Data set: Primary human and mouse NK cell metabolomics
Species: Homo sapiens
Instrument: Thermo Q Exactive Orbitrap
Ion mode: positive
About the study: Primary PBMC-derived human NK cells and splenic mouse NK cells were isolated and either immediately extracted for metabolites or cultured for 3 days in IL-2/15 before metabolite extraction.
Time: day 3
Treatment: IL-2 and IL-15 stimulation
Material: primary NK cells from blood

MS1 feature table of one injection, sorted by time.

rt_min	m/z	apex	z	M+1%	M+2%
5.51	159.113	9.6e3	-	-	-
5.51	198.123	9.5e3	-	-	-
5.51	279.116	9.1e3	-	-	-
5.51	380.173	7.9e3	-	-	-
5.57	124.087	8.7e4	1	10	-
5.57	222.097	5.1e4	-	-	-
5.57	127.050	4.5e4	-	-	-
5.57	158.045	2.2e4	-	-	-
5.57	160.108	1.9e4	-	-	-
5.57	212.078	1.9e4	-	-	-
5.57	222.109	1.4e4	-	-	-
5.57	260.052	1.2e4	-	-	-
5.57	438.178	8.4e3	-	-	-
5.57	96.089	8.3e3	-	-	-
5.62	98.985	1.5e4	-	-	-
5.62	98.097	1.3e4	-	-	-
5.62	100.025	7.3e3	-	-	-
5.62	81.045	6.9e3	-	-	-
5.62	401.247	6.9e3	-	-	-
5.62	99.081	5.5e3	-	-	-
5.67	88.076	8.0e4	-	-	-
5.67	292.035	2.8e4	-	-	-
5.67	194.102	2.2e4	-	-	-
5.67	455.166	1.5e4	-	-	-
5.67	119.086	1.2e4	-	-	-
5.67	220.040	1.2e4	-	-	-
5.67	280.096	9.5e3	-	-	-
5.73	160.034	7.5e4	-	-	-
5.73	501.388	4.1e4	1	34	-
5.73	116.085	4.0e4	-	-	-
5.73	219.097	2.7e4	-	-	-
5.73	116.059	1.9e4	-	-	-
5.73	116.053	1.8e4	-	-	-
5.73	371.121	1.6e4	-	-	-
5.73	194.048	1.5e4	-	-	-
5.73	130.123	1.1e4	-	-	-
5.73	433.331	6.7e3	-	-	-
5.78	138.052	8.9e4	-	-	-
5.78	319.304	4.0e4	-	-	-
5.78	319.705	3.5e4	-	-	-
5.78	122.081	3.1e4	-	-	-
5.78	175.058	2.8e4	-	-	-
5.78	498.280	2.0e4	-	-	-
5.78	369.022	1.6e4	-	-	-
5.78	203.139	1.5e4	-	-	-
5.78	453.403	1.1e4	-	-	-
5.78	124.041	9.8e3	-	-	-
5.78	294.032	9.7e3	-	-	-
5.83	327.158	1.1e5	1	11	-
5.83	116.077	6.5e4	-	-	-
5.83	116.057	4.1e4	-	-	-
5.83	116.084	3.5e4	-	-	-
5.83	283.131	1.4e4	-	-	-
5.83	231.134	1.1e4	-	-	-
5.89	240.095	5.4e4	-	-	-
5.89	218.113	4.7e4	-	-	-
5.89	189.123	3.8e4	-	-	-
5.89	271.238	3.0e4	-	-	-
5.89	544.494	1.1e4	-	-	-
5.89	213.160	7.6e3	-	-	-
5.94	158.092	1.0e5	-	-	-
5.94	366.115	5.4e4	-	-	-
5.94	91.055	4.1e4	-	-	-
5.94	200.058	3.0e4	-	-	-
5.94	632.155	2.3e4	-	-	-
5.94	305.134	2.2e4	-	-	-
5.94	327.116	2.0e4	-	-	-
5.94	220.037	1.9e4	-	-	-
5.94	139.112	1.3e4	-	-	-
5.94	117.102	1.1e4	-	-	-
5.94	183.101	1.1e4	-	-	-
5.94	201.087	1.0e4	-	-	-
5.94	446.167	9.9e3	-	-	-
5.94	175.119	7.8e3	-	-	-
6.00	326.123	1.0e5	-	-	-
6.00	429.100	5.4e4	-	-	-
6.00	437.132	5.2e4	1	23	-
6.00	137.060	4.7e4	-	-	-
6.00	183.078	4.0e4	-	-	-
6.00	95.050	3.7e4	-	-	-
6.00	103.055	3.3e4	-	-	-
6.00	109.065	3.0e4	-	-	-
6.00	245.076	2.3e4	-	-	-
6.00	143.081	2.0e4	-	-	-
6.00	242.018	1.8e4	-	-	-
6.00	229.154	1.7e4	-	-	-
6.00	196.080	1.1e4	-	-	-
6.00	261.054	1.0e4	-	-	-
6.00	198.079	8.7e3	-	-	-
6.05	95.086	7.2e4	-	-	-
6.05	248.026	3.1e4	-	-	-
6.05	244.057	2.7e4	-	-	-
6.05	220.133	2.0e4	-	-	-
6.05	266.039	1.8e4	-	-	-
6.05	786.163	1.6e4	-	-	-
6.05	352.320	1.3e4	-	-	-
6.05	259.090	1.2e4	-	-	-
6.05	108.081	1.1e4	-	-	-
6.05	114.119	1.1e4	-	-	-
6.05	242.115	1.1e4	-	-	-
6.05	236.081	1.0e4	-	-	-
6.05	218.102	7.4e3	-	-	-
6.05	143.039	7.0e3	-	-	-
6.10	212.188	2.5e4	2	33	-
6.10	233.063	2.4e4	-	-	-
6.10	144.993	2.2e4	-	-	-
6.10	257.222	1.9e4	-	-	-
6.10	148.097	1.9e4	-	-	-
6.10	274.139	1.1e4	-	-	-
6.10	338.362	9.3e3	-	-	-
6.16	74.024	6.3e4	-	-	-
6.16	224.112	4.1e4	-	-	-
6.16	346.110	4.0e4	-	-	-
6.16	206.102	3.2e4	-	-	-
6.16	212.033	2.4e4	-	-	-
6.16	97.992	1.8e4	-	-	-
6.16	115.964	1.7e4	-	-	-
6.16	166.975	1.5e4	-	-	-
6.16	360.322	1.3e4	-	-	-
6.16	216.066	1.2e4	-	-	-
6.16	234.065	1.2e4	-	-	-
6.16	194.098	1.1e4	-	-	-
6.16	135.080	7.6e3	-	-	-
6.16	133.101	6.2e3	-	-	-
6.21	160.133	9.1e4	-	-	-
6.21	128.954	8.2e4	-	-	-
6.21	445.164	7.1e4	-	-	-
6.21	263.123	3.6e4	-	-	-
6.21	164.067	3.2e4	-	-	-
6.21	405.199	3.0e4	1	28	-
6.21	277.089	1.5e4	-	-	-
6.21	319.905	1.4e4	-	-	-
6.21	139.018	1.3e4	-	-	-
6.21	201.123	1.0e4	-	-	-
6.21	353.265	8.3e3	-	-	-
6.27	148.043	8.1e4	-	-	-
6.27	274.091	2.7e4	-	-	-
6.27	314.084	2.3e4	-	-	-
6.27	229.049	2.1e4	-	-	-
6.27	135.117	1.2e4	-	-	-
6.27	142.123	9.5e3	-	-	-
6.27	96.089	7.4e3	-	-	-
6.27	220.182	6.8e3	-	-	-
6.32	328.105	9.4e4	1	10	-
6.32	204.009	9.0e4	-	-	-
6.32	167.053	7.4e4	-	-	-
6.32	421.104	6.1e4	-	-	-
6.32	123.040	6.0e4	-	-	-
6.32	124.037	5.4e4	-	-	-
6.32	377.140	4.8e4	-	-	-
6.32	402.147	3.9e4	-	-	-
6.32	249.108	3.7e4	-	-	-
6.32	182.084	3.1e4	-	-	-
6.32	310.095	2.4e4	-	-	-
6.32	167.051	1.8e4	-	-	-
6.32	225.991	1.8e4	-	-	-
6.32	150.027	1.6e4	-	-	-
6.32	112.109	1.4e4	-	-	-
6.32	292.084	1.2e4	-	-	-
6.32	402.190	1.1e4	-	-	-
6.32	557.198	1.1e4	-	-	-
6.32	141.029	1.0e4	-	-	-
6.32	274.187	8.1e3	-	-	-
6.38	147.022	6.6e4	-	-	-
6.38	385.128	4.4e4	-	-	-
6.38	362.155	3.3e4	-	-	-
6.38	245.113	3.2e4	-	-	-
6.38	88.040	3.1e4	-	-	-
6.38	272.073	2.9e4	-	-	-
6.38	130.061	2.6e4	-	-	-
6.38	252.144	2.1e4	-	-	-
6.38	344.144	1.9e4	-	-	-
6.38	341.148	1.2e4	-	-	-
6.38	326.133	1.2e4	-	-	-
6.38	190.050	1.1e4	-	-	-
6.38	151.112	1.0e4	-	-	-
6.38	153.127	7.9e3	-	-	-
6.38	213.084	6.1e3	-	-	-
6.38	179.064	6.0e3	-	-	-
6.43	88.076	1.0e5	-	-	-
6.43	175.108	8.8e4	-	-	-
6.43	130.159	7.0e4	-	-	-
6.43	292.035	2.5e4	-	-	-
6.43	172.060	1.8e4	-	-	-
6.43	261.120	1.6e4	-	-	-
6.43	237.195	1.0e4	-	-	-
6.43	147.080	8.2e3	-	-	-
6.48	126.055	8.8e4	-	-	-
6.48	169.036	6.8e4	-	-	-
6.48	309.041	2.5e4	-	-	-
6.53	269.039	1.1e5	-	-	-
6.53	173.021	9.4e4	-	-	-
6.53	389.133	9.0e4	1	17	-
6.53	111.044	8.5e4	-	-	-
6.53	202.078	7.1e4	-	-	-
6.53	98.985	6.7e4	-	-	-
6.53	324.128	6.5e4	-	-	-
6.53	235.092	5.0e4	-	-	-
6.53	260.124	3.8e4	-	-	-
6.53	305.045	3.8e4	-	-	-
